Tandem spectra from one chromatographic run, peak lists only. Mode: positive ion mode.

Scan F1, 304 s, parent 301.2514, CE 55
strong (>30%): 72.0717 87.0906 113.0969 115.1125 128.1158 141.1190 156.1380 171.1568
medium (5-30%): 59.0685 74.0873 85.0748 98.0781 100.0938 102.1093 117.1281 126.1002 130.1312 143.1347 155.1299 158.1536 169.1412 201.1950

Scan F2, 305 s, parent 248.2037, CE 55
strong (>30%): 113.0969 126.1001 141.1189 156.1380 171.1570
medium (5-30%): 72.0815 85.0749 87.0905 98.0783 100.0938 102.1093 115.1125 120.0809 128.1157 139.1030 140.1109 155.1300 169.1416 170.1532 172.1647 201.1948 206.0927

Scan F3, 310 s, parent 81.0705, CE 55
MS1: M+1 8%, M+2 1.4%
strong (>30%): 79.0548 81.0705
medium (5-30%): 53.0395
weak (<5%): 53.0031 54.0427 55.0551 56.9656 65.0394 66.0472

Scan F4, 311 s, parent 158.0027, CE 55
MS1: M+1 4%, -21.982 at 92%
strong (>30%): 97.0080 125.0026
medium (5-30%): 55.9352 78.9976 106.9922
weak (<5%): 53.0395 55.0551 57.0343 57.0707 60.9873 72.0450 72.9377 90.9482 95.0495 111.0234 120.0238 128.9507 146.9610 148.0185

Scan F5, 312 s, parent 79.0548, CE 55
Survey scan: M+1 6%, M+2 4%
strong (>30%): 53.0395 79.0548
medium (5-30%): 63.9985
weak (<5%): 50.0159 51.0238 54.0428 55.0187 61.0114 62.0192 77.0391

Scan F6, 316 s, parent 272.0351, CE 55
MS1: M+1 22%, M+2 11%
strong (>30%): 59.0410 74.0066 105.0008 107.9938 134.0544
medium (5-30%): 76.0674 88.0672 89.0062 90.9675 102.0828 104.0442 135.0579 168.9445
weak (<5%): 57.0707 58.9958 60.0445 76.0220 77.0337 132.0384 132.0478 133.0511 166.0267

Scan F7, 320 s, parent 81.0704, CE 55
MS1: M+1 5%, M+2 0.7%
strong (>30%): 79.0548 81.0704
medium (5-30%): 53.0395
weak (<5%): 53.0031 54.0428 55.0551 56.9656 65.0393 65.9943 66.0472

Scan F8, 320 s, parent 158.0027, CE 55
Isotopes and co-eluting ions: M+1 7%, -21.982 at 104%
strong (>30%): 97.0080 125.0025
medium (5-30%): 55.9352 78.9976 95.0494 106.9922
weak (<5%): 53.0395 55.0551 57.0344 57.0708 60.9873 69.0706 72.0450 72.9378 120.0238 130.0652 132.0799 148.0178

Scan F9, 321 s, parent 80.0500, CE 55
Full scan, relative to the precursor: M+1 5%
strong (>30%): 80.0500
medium (5-30%): 53.0394
weak (<5%): 51.0238 53.0031 54.0427 55.0187 55.0551 61.0114 63.9985 65.0393 66.0471 77.0392

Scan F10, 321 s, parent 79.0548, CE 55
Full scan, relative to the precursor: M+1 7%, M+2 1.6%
strong (>30%): 53.0395 79.0548
medium (5-30%): 63.9985
weak (<5%): 50.0160 51.0238 54.0428 55.0187 61.0114 62.0193 77.0392

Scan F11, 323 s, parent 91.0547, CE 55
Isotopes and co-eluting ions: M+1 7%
strong (>30%): 91.0546
medium (5-30%): 65.0393
weak (<5%): 66.0427

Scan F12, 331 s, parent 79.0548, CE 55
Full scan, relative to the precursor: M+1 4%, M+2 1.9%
strong (>30%): 53.0394 79.0548
medium (5-30%): 63.9985
weak (<5%): 50.0159 51.0238 54.0428 55.0187 61.0114 62.0193 77.0391

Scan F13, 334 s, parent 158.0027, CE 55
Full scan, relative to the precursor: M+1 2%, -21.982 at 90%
strong (>30%): 97.0080 125.0026
medium (5-30%): 55.9353 78.9976 95.0495 106.9921
weak (<5%): 53.0394 55.0551 57.0344 57.0707 60.9873 69.0705 72.0451 72.9378 90.9481 120.0238 148.0186

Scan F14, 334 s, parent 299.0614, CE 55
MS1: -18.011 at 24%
strong (>30%): 91.0579 130.0652 266.9987 268.9955 285.0284
medium (5-30%): 73.0474 223.0276 268.0001 283.0303 284.0301 299.0605
weak (<5%): 92.0617 93.0546 225.0430

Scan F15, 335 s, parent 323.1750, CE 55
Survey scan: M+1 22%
strong (>30%): 178.0775 179.0853
medium (5-30%): 58.0660 70.0658 180.0887
weak (<5%): 108.0814 109.0843

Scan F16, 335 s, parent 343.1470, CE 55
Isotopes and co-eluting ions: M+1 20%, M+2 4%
strong (>30%): 74.0243 102.0552 178.0775 179.0853
medium (5-30%): 58.0659 180.0887
weak (<5%): 103.0586

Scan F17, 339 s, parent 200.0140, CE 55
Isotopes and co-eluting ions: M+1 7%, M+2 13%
strong (>30%): 74.0065 107.9938 110.9393
medium (5-30%): 55.0550 62.0519 74.0971 88.0672 89.0254 112.9351 115.0543 118.0233 120.0388
weak (<5%): 57.0708 72.0451 74.0517 78.9676 90.9675 100.0759 109.9896 111.9426 138.9701 152.0104

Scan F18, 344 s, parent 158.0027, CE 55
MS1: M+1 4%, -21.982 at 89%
strong (>30%): 97.0079 125.0025
medium (5-30%): 55.9352 78.9976 106.9921
weak (<5%): 53.0394 55.0550 57.0343 57.0707 60.9873 69.0706 72.0450 72.9378 90.9481 95.0494 120.0235 130.0081 146.9612 148.0185

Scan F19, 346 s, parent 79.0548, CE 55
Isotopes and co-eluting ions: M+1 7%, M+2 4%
strong (>30%): 53.0395 79.0548
medium (5-30%): 63.9985
weak (<5%): 50.0160 51.0238 54.0428 55.0187 61.0114 62.0194 77.0392

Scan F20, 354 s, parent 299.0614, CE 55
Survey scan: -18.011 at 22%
strong (>30%): 73.0474 91.0579 266.9985 267.9990 268.9973 283.0302 284.0291 285.0284
medium (5-30%): 92.0574 93.0547 155.2043 223.0257 225.0422 226.0414 227.0411 299.0614
weak (<5%): 131.8777

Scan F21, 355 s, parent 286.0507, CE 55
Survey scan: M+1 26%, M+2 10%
strong (>30%): 74.0066 105.0007 107.9938 134.0542 148.0699
medium (5-30%): 59.0411 73.0565 88.0672 89.0060 102.0826 119.0162 132.0476 135.0579 146.0631 168.9444
weak (<5%): 71.0497 90.0829 90.9674 104.0443 113.0836 121.0229 149.0731

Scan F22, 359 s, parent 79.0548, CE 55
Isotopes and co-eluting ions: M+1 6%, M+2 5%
strong (>30%): 53.0394 79.0548
medium (5-30%): 63.9985
weak (<5%): 50.0160 51.0238 54.0428 55.0187 61.0115 77.0391

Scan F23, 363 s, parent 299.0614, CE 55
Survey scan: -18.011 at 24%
strong (>30%): 73.0477 91.0578 266.9988 267.9990 268.9967 283.0301 284.0295 285.0272
medium (5-30%): 57.9645 74.0951 75.0262 93.0545 214.0597 225.0425 227.0400 299.0607

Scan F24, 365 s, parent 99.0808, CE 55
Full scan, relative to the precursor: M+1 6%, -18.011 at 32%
strong (>30%): 81.0705
medium (5-30%): 55.0551 79.0549 99.0808
weak (<5%): 53.0394 57.0344 80.0582 82.0737

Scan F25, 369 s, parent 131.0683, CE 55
strong (>30%): 88.1125
medium (5-30%): 89.1160 131.0682
weak (<5%): 71.9874 86.0969

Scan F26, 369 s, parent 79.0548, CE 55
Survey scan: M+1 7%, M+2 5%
strong (>30%): 53.0395 79.0548
medium (5-30%): 63.9985
weak (<5%): 51.0238 54.0428 55.0187 61.0115 62.0193 77.0392

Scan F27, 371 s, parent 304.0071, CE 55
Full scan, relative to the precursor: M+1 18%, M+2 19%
strong (>30%): 109.0017 134.0544
medium (5-30%): 59.0411 72.0451 74.0066 76.0222 86.0605 88.0672 91.9754 102.0826 103.0907 107.9939 120.0388 167.0345
weak (<5%): 60.0447 87.0635 87.0686 89.0751 104.0440 110.9977 118.0319 135.0578

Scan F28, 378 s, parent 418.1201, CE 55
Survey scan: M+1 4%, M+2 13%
strong (>30%): 139.1030 141.1188 154.1221 155.0982 170.1172 183.1206 196.1242 198.1394 232.1270
medium (5-30%): 98.0780 113.0968 126.1002 138.0954 152.1063 154.0899 169.1107 172.0513 172.1329 180.1288 185.1360 211.1420 227.1377

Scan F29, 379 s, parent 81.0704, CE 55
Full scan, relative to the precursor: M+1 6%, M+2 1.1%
strong (>30%): 79.0548 81.0704
medium (5-30%): 53.0395
weak (<5%): 53.0031 54.0428 55.0551 56.9656 65.0393 65.9943 66.0472

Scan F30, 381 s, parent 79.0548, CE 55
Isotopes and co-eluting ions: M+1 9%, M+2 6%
strong (>30%): 53.0395 79.0548
medium (5-30%): 63.9985
weak (<5%): 50.0159 51.0238 54.0427 55.0187 61.0115 62.0193 77.0391

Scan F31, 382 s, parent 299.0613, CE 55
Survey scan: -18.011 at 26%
strong (>30%): 73.0474 91.0578 266.9980 267.9992 268.9962 283.0302 284.0316 285.0287
medium (5-30%): 57.0706 79.0215 92.0569 93.0546 225.0430 226.0433 227.0392 269.9969 299.0612
weak (<5%): 74.0475 74.9621 75.0443 128.8467 209.0310

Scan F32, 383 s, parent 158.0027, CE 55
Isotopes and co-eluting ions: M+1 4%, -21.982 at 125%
strong (>30%): 97.0080 125.0025
medium (5-30%): 53.0394 55.9352 78.9976 95.0495 106.9922 120.0235
weak (<5%): 55.0551 57.0343 57.0707 60.9873 69.0705 72.0451 72.9378 90.9481 105.0450 111.0234 128.9508 148.0182

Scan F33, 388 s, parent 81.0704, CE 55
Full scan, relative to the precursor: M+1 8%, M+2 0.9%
strong (>30%): 79.0548 81.0704
medium (5-30%): 53.0395
weak (<5%): 53.0030 54.0428 55.0551 56.9655 65.0393 65.9943 66.0471

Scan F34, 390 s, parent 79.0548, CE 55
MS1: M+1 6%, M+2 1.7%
strong (>30%): 53.0395 79.0548
medium (5-30%): 61.0115 63.9985
weak (<5%): 50.0159 51.0238 54.0429 55.0187 62.0192 77.0392

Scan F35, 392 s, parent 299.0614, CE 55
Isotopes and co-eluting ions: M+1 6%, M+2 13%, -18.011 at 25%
strong (>30%): 57.0707 73.0475 91.0580 105.0007 266.9991 267.9990 268.9963 284.0301 285.0285
medium (5-30%): 59.0774 74.0065 92.0570 105.0338 107.9937 146.0628 160.0788 168.9442 225.0409 226.0434 242.9565 283.0308 299.0628

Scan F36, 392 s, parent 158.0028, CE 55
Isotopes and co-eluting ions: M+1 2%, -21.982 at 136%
strong (>30%): 97.0080 125.0025
medium (5-30%): 53.0394 55.9353 72.0451 78.9976 95.0494 106.9921
weak (<5%): 55.0551 57.0343 57.0707 60.9873 69.0706 72.9379 90.9481 105.0451 120.0236 130.0079 130.0650 131.0854 146.9614 148.0183

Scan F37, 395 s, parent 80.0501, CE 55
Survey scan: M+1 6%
strong (>30%): 80.0501
medium (5-30%): 53.0395
weak (<5%): 51.0238 53.0031 54.0428 55.0187 61.0114 63.9985 65.0394 66.0471 77.0392

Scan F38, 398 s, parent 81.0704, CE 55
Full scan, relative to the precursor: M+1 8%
strong (>30%): 79.0549 81.0705
medium (5-30%): 53.0395
weak (<5%): 53.0031 54.0428 55.0551 56.9657 65.0393 65.9944 66.0472

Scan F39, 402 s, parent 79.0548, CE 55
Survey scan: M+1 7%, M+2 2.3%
strong (>30%): 53.0395 79.0548
medium (5-30%): 63.9985
weak (<5%): 50.0159 51.0238 54.0428 55.0187 61.0114 62.0192 77.0392

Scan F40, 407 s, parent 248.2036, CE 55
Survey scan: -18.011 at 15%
strong (>30%): 113.0969 141.1189 156.1379 171.1569
medium (5-30%): 59.0685 72.0716 85.0749 87.0905 98.0781 100.0937 101.0694 102.1093 115.1125 126.1001 128.1156 139.1030 140.1106 153.1145 155.1301 169.1411 170.1530 201.1954

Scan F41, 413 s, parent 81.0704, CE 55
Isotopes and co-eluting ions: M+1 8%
strong (>30%): 79.0548 81.0704
medium (5-30%): 53.0394
weak (<5%): 53.0031 54.0428 55.0550 56.9656 65.0393 65.9943 66.0471

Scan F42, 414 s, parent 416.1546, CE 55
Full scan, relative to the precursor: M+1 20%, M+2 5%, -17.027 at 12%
strong (>30%): 73.0291
weak (<5%): 74.0324 149.0226

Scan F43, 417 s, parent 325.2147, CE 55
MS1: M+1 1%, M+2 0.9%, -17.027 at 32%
strong (>30%): 141.1189 156.1379 185.1363 215.1738
medium (5-30%): 98.0781 100.0936 101.0694 113.0968 126.1000 128.1158 154.1224 155.0982 157.1137 167.1257 169.1411 170.1171 171.1570 181.1368 184.1316 186.1755 197.1637 244.1722

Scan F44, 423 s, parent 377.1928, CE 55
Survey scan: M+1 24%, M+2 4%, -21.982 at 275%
strong (>30%): 53.3458 54.3067 71.7613 80.9957 90.6259 104.5415 108.0800 155.3959 268.4116 338.4946 377.1885

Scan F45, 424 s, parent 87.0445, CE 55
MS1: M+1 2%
strong (>30%): 87.0445
medium (5-30%): 69.0706
weak (<5%): 53.0030 55.0187 58.0659 59.0499 69.0343 70.0659

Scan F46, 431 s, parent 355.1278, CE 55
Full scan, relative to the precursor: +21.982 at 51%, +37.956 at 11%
strong (>30%): 72.0451 91.0580 100.0396 179.0853
medium (5-30%): 55.0187 55.0551 69.0341 69.0705 73.0475 81.0706 114.0735 141.1187 147.0805 154.1220 178.0776 268.9777 285.0098
weak (<5%): 81.0008 113.0968 127.0757 170.1171 183.1208

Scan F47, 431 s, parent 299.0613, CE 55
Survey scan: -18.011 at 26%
strong (>30%): 73.0475 91.0578 266.9988 267.9985 268.9970 283.0297 284.0308 285.0302
medium (5-30%): 67.0548 92.0570 93.0546 160.1212 207.8420 223.0250 225.0426 226.0428 227.0405 299.0618
weak (<5%): 81.0708 141.9608 228.0214 265.0466

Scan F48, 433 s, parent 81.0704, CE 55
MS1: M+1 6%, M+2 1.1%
strong (>30%): 79.0549 81.0705
medium (5-30%): 53.0395
weak (<5%): 53.0031 54.0427 55.0551 56.9656 65.0393 65.9943 66.0472

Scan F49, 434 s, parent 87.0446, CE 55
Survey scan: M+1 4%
strong (>30%): 87.0445
medium (5-30%): 69.0706
weak (<5%): 53.0031 59.0500 70.0659

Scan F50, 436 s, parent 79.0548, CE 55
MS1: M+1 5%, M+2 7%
strong (>30%): 53.0395 79.0548
medium (5-30%): 63.9985
weak (<5%): 50.0159 51.0238 54.0428 55.0187 61.0114 62.0193 77.0392

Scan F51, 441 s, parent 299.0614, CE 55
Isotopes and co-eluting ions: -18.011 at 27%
strong (>30%): 73.0475 91.0578 266.9989 267.9986 268.9966 283.0309 284.0311 285.0285 299.0617
medium (5-30%): 74.0469 74.0508 134.9032 195.0726 225.0426 226.0428 227.0398 247.1704 287.2550

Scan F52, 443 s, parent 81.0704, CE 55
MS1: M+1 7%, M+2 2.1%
strong (>30%): 79.0548 81.0704
medium (5-30%): 53.0395
weak (<5%): 53.0031 54.0427 55.0550 56.9655 65.0394 66.0472

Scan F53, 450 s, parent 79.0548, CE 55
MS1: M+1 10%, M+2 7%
strong (>30%): 53.0394 79.0548
medium (5-30%): 63.9985
weak (<5%): 50.0160 51.0238 53.0030 54.0428 55.0186 61.0114 62.0193 77.0391

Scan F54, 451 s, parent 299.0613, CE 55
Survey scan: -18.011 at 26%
strong (>30%): 73.0474 91.0580 266.9990 267.9995 268.9967 283.0304 284.0290 285.0284 299.0611
medium (5-30%): 57.0708 60.0587 62.9903 92.0572 93.0546 111.9383 139.9089 211.0317 224.0270 225.0429 226.0427 227.0405 254.0288

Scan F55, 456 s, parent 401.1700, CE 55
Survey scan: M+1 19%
strong (>30%): 178.0777 179.0855
medium (5-30%): 96.9044 203.1124

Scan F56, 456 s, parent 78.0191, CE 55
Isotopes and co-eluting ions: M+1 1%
strong (>30%): 53.0395 63.9985 78.0193
medium (5-30%): 51.0238 61.0115
weak (<5%): 50.0160 53.9033 57.7308 62.0193 68.2759

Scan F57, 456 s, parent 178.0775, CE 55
strong (>30%): 178.0775
weak (<5%): 55.0187 70.0294 73.0290 78.0191 101.0236

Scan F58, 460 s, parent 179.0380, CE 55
strong (>30%): 177.0693

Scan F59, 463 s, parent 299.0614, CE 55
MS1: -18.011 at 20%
strong (>30%): 73.0476 91.0579 266.9994 267.9986 268.9966 283.0312 284.0297 285.0287 299.0617
medium (5-30%): 57.0706 92.0571 93.0547 112.0899 114.0733 154.1429 195.8476 225.0439 226.0437 227.0409 229.0010

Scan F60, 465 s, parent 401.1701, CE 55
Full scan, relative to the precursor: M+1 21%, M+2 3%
strong (>30%): 178.0771 179.0853
medium (5-30%): 188.1484 276.2345

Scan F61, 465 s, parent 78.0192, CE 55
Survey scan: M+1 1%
strong (>30%): 53.0395 78.0192
medium (5-30%): 51.0237 63.9984 65.2965

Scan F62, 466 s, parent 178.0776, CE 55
strong (>30%): 178.0775
weak (<5%): 55.0187 73.0291 78.0191 101.0236

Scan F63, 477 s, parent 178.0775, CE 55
strong (>30%): 178.0775
weak (<5%): 176.0617

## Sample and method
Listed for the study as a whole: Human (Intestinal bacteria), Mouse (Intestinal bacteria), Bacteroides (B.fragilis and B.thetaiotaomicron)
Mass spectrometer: Thermo Q-Exactive HF
Material: culture medium supernatant
Method: Fmoc-derivatization-LC-HRMS
Time: 24 h
Treatment: 13C-labelled inulin tracer
Title: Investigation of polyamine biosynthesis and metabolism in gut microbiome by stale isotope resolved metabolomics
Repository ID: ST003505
